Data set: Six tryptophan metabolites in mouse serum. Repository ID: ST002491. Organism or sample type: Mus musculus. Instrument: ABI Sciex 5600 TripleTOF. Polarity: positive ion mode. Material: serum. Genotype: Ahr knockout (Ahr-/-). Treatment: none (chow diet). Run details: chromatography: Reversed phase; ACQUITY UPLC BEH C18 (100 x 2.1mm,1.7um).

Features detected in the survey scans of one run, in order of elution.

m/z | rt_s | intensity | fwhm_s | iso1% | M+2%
387.250 | 624 | 5.1e2 | 16 | - | -
353.245 | 624 | 4.4e2 | 16 | - | -
214.180 | 624 | 4.4e2 | 10 | - | -
279.158 | 624 | 2.2e2 | 16 | - | -
186.956 | 624 | 1.5e2 | 36 | - | -
972.586 | 627 | 1.4e3 | 10 | 204 | -
972.476 | 627 | 1.2e3 | 13 | 214 | -
976.906 | 627 | 8.3e2 | 18 | - | -
975.912 | 627 | 7.5e2 | 16 | - | -
974.911 | 627 | 7.5e2 | 23 | 141 | -
972.368 | 627 | 7.5e2 | 16 | - | -
990.921 | 627 | 7.2e2 | 16 | - | -
978.575 | 627 | 6.0e2 | 18 | - | -
978.795 | 627 | 4.4e2 | 16 | 78 | -
982.683 | 627 | 4.2e2 | 21 | - | -
981.898 | 627 | 3.9e2 | 21 | - | -
984.248 | 627 | 2.4e2 | 18 | - | -
980.130 | 627 | 2.0e2 | 31 | - | -
335.222 | 627 | 1.7e2 | 23 | - | -
976.579 | 629 | 1.2e3 | 10 | - | -
956.137 | 629 | 1.2e3 | 8 | 86 | -
975.361 | 629 | 8.5e2 | 13 | - | -
975.695 | 629 | 6.9e2 | 16 | 128 | -
974.803 | 629 | 5.9e2 | 28 | 144 | -
355.173 | 629 | 5.3e2 | 10 | - | -
971.923 | 629 | 4.4e2 | 23 | - | -
969.795 | 629 | 4.0e2 | 16 | - | -
980.348 | 629 | 3.5e2 | 18 | - | -
406.268 | 629 | 2.9e2 | 13 | - | -
974.029 | 629 | 2.9e2 | 26 | - | -
978.026 | 629 | 2.7e2 | 28 | - | -
393.225 | 629 | 2.4e2 | 21 | - | -
970.039 | 632 | 7.6e2 | 21 | - | -
387.201 | 632 | 5.1e2 | 13 | - | -
986.593 | 637 | 1.4e3 | 16 | - | -
986.478 | 637 | 1.2e3 | 10 | - | -
986.701 | 637 | 1.2e3 | 10 | - | -
974.466 | 637 | 9.9e2 | 13 | - | -
986.924 | 637 | 6.9e2 | 10 | - | -
969.142 | 640 | 1.3e3 | 8 | - | -
974.356 | 640 | 8.8e2 | 23 | 90 | -
331.106 | 642 | 1.2e3 | 10 | - | -
321.247 | 642 | 7.6e2 | 13 | - | -
302.176 | 642 | 6.2e2 | 13 | - | -
349.092 | 642 | 5.3e2 | 8 | - | -
511.303 | 645 | 1.2e3 | 8 | - | -
471.309 | 645 | 1.1e3 | 8 | - | -
460.306 | 645 | 8.0e2 | 13 | - | -
118.086 | 645 | 5.6e2 | 62 | - | -
478.315 | 645 | 4.1e2 | 16 | - | -
124.964 | 645 | 3.9e2 | 75 | - | -
96.960 | 645 | 3.7e2 | 93 | - | -
457.332 | 645 | 2.0e2 | 21 | - | -
158.961 | 648 | 1.1e3 | 21 | - | -
522.286 | 648 | 8.0e2 | 13 | - | -
483.295 | 648 | 4.2e2 | 13 | - | -
487.300 | 648 | 3.8e2 | 18 | - | -
141.957 | 648 | 1.5e2 | 16 | - | -
277.141 | 650 | 1.0e3 | 10 | - | -
341.194 | 650 | 9.6e2 | 26 | - | -
496.274 | 650 | 2.4e2 | 23 | - | -
55.008 | 653 | 1.4e2 | 13 | - | -
253.141 | 655 | 8.7e2 | 21 | - | -
945.682 | 655 | 6.7e2 | 10 | - | -
383.207 | 655 | 4.3e2 | 16 | - | -
313.144 | 655 | 1.9e2 | 21 | - | -
84.994 | 655 | 1.4e2 | 31 | - | -
405.264 | 658 | 1.3e3 | 13 | - | -
375.202 | 658 | 1.1e3 | 23 | - | -
984.362 | 658 | 4.6e2 | 8 | - | -
357.191 | 658 | 3.9e2 | 26 | - | -
468.279 | 658 | 3.8e2 | 10 | - | -
285.110 | 658 | 3.3e2 | 18 | - | -
450.268 | 661 | 7.8e2 | 21 | - | -
280.110 | 661 | 6.5e2 | 16 | - | -
551.200 | 661 | 6.2e2 | 13 | - | -
267.099 | 661 | 5.1e2 | 18 | - | -
276.104 | 661 | 4.0e2 | 18 | - | -
520.269 | 661 | 4.0e2 | 8 | - | -
535.272 | 661 | 3.0e2 | 13 | - | -
320.164 | 661 | 2.1e2 | 21 | - | -
122.964 | 661 | 1.3e2 | 39 | - | -
946.561 | 663 | 1.2e3 | 13 | - | -
554.245 | 663 | 1.2e3 | 23 | 46 | -
313.216 | 663 | 1.0e3 | 16 | - | -
319.242 | 663 | 1.0e3 | 16 | - | -
392.231 | 663 | 6.6e2 | 21 | - | -
229.143 | 663 | 5.5e2 | 16 | - | -
275.129 | 663 | 5.2e2 | 23 | - | -
323.183 | 663 | 3.4e2 | 18 | - | -
541.278 | 663 | 1.9e2 | 16 | - | -
274.137 | 666 | 1.0e3 | 13 | - | -
427.194 | 666 | 8.6e2 | 10 | - | -
295.152 | 666 | 8.2e2 | 10 | - | -
447.267 | 666 | 6.9e2 | 10 | - | -
360.740 | 666 | 5.0e2 | 16 | - | -
420.259 | 666 | 4.7e2 | 21 | - | -
451.272 | 666 | 4.6e2 | 18 | - | -
468.271 | 666 | 4.4e2 | 13 | - | -
445.253 | 666 | 4.2e2 | 16 | - | -
211.131 | 666 | 3.9e2 | 16 | - | -
404.233 | 666 | 3.9e2 | 18 | - | -
244.190 | 666 | 3.5e2 | 21 | - | -
409.183 | 668 | 1.1e3 | 23 | - | -
572.217 | 668 | 8.2e2 | 18 | - | -
213.110 | 668 | 6.4e2 | 31 | - | -
462.203 | 668 | 5.9e2 | 16 | - | -
367.206 | 668 | 5.0e2 | 16 | - | -
508.269 | 668 | 3.3e2 | 18 | - | -
53.014 | 668 | 3.1e2 | 16 | - | -
438.253 | 673 | 8.9e2 | 16 | - | -
56.011 | 673 | 1.4e2 | 39 | - | -
799.570 | 676 | 9.2e2 | 16 | - | -
427.162 | 676 | 3.6e2 | 16 | - | -
387.251 | 679 | 9.8e2 | 26 | - | -
309.168 | 679 | 9.1e2 | 13 | - | -
809.592 | 679 | 3.9e2 | 26 | - | -
235.134 | 681 | 4.7e2 | 18 | - | -
124.086 | 681 | 2.3e2 | 16 | - | -
60.044 | 681 | 1.6e2 | 13 | - | -
329.196 | 684 | 1.3e3 | 13 | - | -
417.260 | 684 | 1.2e3 | 8 | - | -
427.255 | 689 | 1.4e3 | 10 | - | -
445.238 | 689 | 9.3e2 | 10 | - | -
485.237 | 689 | 3.8e2 | 16 | - | -
361.273 | 689 | 3.8e2 | 18 | - | -
520.271 | 689 | 3.4e2 | 28 | - | -
275.127 | 692 | 1.2e3 | 13 | - | -
508.213 | 692 | 1.1e3 | 10 | - | -
257.175 | 692 | 9.0e2 | 13 | - | -
471.309 | 692 | 8.8e2 | 18 | - | -
253.143 | 692 | 5.9e2 | 13 | - | -
281.171 | 692 | 5.9e2 | 13 | - | -
413.261 | 692 | 5.7e2 | 18 | - | -
321.132 | 692 | 5.4e2 | 26 | - | -
249.186 | 692 | 5.1e2 | 26 | - | -
425.168 | 692 | 4.8e2 | 18 | - | -
526.297 | 692 | 4.3e2 | 21 | - | -
401.217 | 692 | 4.2e2 | 26 | - | -
140.068 | 692 | 3.9e2 | 44 | - | -
383.203 | 694 | 1.0e3 | 26 | - | -
351.180 | 694 | 7.2e2 | 16 | - | -
457.333 | 697 | 9.2e2 | 21 | 27 | -
351.213 | 697 | 4.6e2 | 21 | - | -
89.939 | 697 | 1.0e2 | 23 | - | -
158.961 | 699 | 8.7e2 | 44 | - | -
268.188 | 699 | 4.8e2 | 13 | - | -
211.170 | 699 | 4.0e2 | 18 | - | -
337.255 | 702 | 2.4e2 | 10 | - | -
108.080 | 702 | 1.3e2 | 23 | - | -
186.956 | 702 | 1.3e2 | 18 | - | -
371.208 | 705 | 1.0e3 | 8 | - | -
185.116 | 705 | 7.1e2 | 10 | - | -
158.154 | 705 | 6.7e2 | 10 | - | -
406.244 | 705 | 6.0e2 | 8 | - | -
367.214 | 705 | 5.6e2 | 10 | - | -
315.216 | 705 | 4.5e2 | 18 | - | -
244.190 | 705 | 2.2e2 | 16 | - | -
251.125 | 707 | 1.2e3 | 8 | - | -
621.299 | 707 | 3.6e2 | 13 | - | -
321.169 | 707 | 2.8e2 | 36 | - | -
211.133 | 707 | 2.7e2 | 23 | - | -
61.040 | 707 | 2.2e2 | 52 | - | -
217.106 | 707 | 2.2e2 | 23 | - | -
233.114 | 707 | 2.0e2 | 18 | - | -
223.132 | 707 | 2.0e2 | 13 | - | -
56.011 | 707 | 1.3e2 | 16 | - | -
122.964 | 707 | 1.3e2 | 18 | - | -
69.993 | 710 | 1.2e2 | 21 | - | -
279.157 | 712 | 8.1e2 | 13 | - | -
427.210 | 712 | 5.8e2 | 8 | - | -
381.185 | 712 | 2.3e2 | 16 | - | -
265.139 | 712 | 1.9e2 | 23 | - | -
439.321 | 718 | 1.4e3 | 10 | - | -
307.188 | 718 | 1.9e2 | 23 | - | -
275.186 | 720 | 1.0e3 | 16 | - | -
345.207 | 720 | 8.5e2 | 10 | - | -
489.320 | 720 | 8.4e2 | 10 | - | -
497.324 | 720 | 8.2e2 | 16 | - | -
461.276 | 720 | 8.2e2 | 16 | - | -
499.297 | 720 | 4.1e2 | 28 | - | -
451.253 | 720 | 4.1e2 | 16 | - | -
421.309 | 720 | 3.6e2 | 16 | - | -
226.181 | 720 | 3.6e2 | 21 | - | -
266.173 | 720 | 3.5e2 | 39 | - | -
444.268 | 720 | 3.0e2 | 16 | - | -
412.775 | 720 | 2.1e2 | 21 | - | -
243.630 | 723 | 1.2e3 | 10 | - | -
252.160 | 723 | 9.8e2 | 16 | - | -
491.241 | 723 | 5.2e2 | 13 | - | -
305.172 | 723 | 4.5e2 | 21 | - | -
377.231 | 723 | 4.3e2 | 16 | - | -
367.208 | 723 | 4.1e2 | 10 | - | -
497.245 | 723 | 3.2e2 | 13 | - | -
320.164 | 723 | 3.1e2 | 21 | - | -
331.263 | 723 | 2.8e2 | 13 | - | -
238.151 | 723 | 2.8e2 | 21 | - | -
521.316 | 723 | 2.3e2 | 16 | - | -
370.196 | 723 | 2.2e2 | 21 | - | -
96.960 | 723 | 2.2e2 | 39 | - | -
